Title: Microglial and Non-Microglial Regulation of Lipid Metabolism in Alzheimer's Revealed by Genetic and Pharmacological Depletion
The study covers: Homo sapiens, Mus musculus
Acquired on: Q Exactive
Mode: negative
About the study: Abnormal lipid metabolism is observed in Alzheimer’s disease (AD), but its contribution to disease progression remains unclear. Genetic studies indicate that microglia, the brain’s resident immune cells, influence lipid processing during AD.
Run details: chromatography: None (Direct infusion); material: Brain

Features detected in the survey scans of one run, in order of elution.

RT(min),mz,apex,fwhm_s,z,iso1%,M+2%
0.18,738.387,6.6e4,9,-,-,-
0.18,830.624,6.1e4,12,-,-,-
0.18,889.505,5.8e4,7,-,-,-
0.18,528.447,5.0e4,5,-,-,-
0.18,771.427,4.9e4,5,-,-,-
0.20,814.512,5.2e4,4,-,-,-
0.21,835.574,5.0e4,6,-,-,-
0.23,825.928,4.6e4,4,-,-,-
0.23,838.519,3.6e4,6,-,-,-
0.25,864.613,5.2e4,15,-,-,-
0.25,568.265,4.4e4,5,-,-,-
0.27,859.622,9.8e4,11,-,-,-
0.27,892.530,6.8e4,18,-,-,-
0.27,807.675,6.0e4,9,-,-,-
0.27,820.639,4.9e4,8,-,-,-
0.28,829.488,8.6e4,9,-,-,-
0.28,701.411,7.2e4,25,-,-,-
0.28,714.504,6.9e4,2,-,-,-
0.28,790.416,6.7e4,15,-,-,-
0.28,825.520,6.6e4,6,-,-,-
0.28,662.535,6.3e4,13,-,-,-
0.29,579.445,9.4e4,12,-,-,-
0.29,809.588,9.0e4,12,-,-,-
0.29,730.562,8.5e4,14,-,-,-
0.29,545.318,8.3e4,18,-,-,-
0.29,845.606,7.6e4,7,-,-,-
0.29,819.571,6.8e4,6,-,-,-
0.29,910.460,6.0e4,8,-,-,-
0.30,726.452,9.8e4,7,-,-,-
0.30,767.396,9.7e4,8,-,-,-
0.30,858.654,8.1e4,6,-,-,-
0.30,870.618,7.8e4,15,-,-,-
0.30,851.588,7.3e4,9,-,-,-
0.30,531.302,7.2e4,30,-,-,-
0.30,845.542,7.1e4,3,-,-,-
0.30,820.538,6.9e4,14,-,-,-
0.30,750.480,6.7e4,3,-,-,-
0.30,654.556,6.1e4,10,-,-,-
0.30,567.443,5.7e4,8,-,-,-
0.30,801.481,9.6e4,24,-,-,-
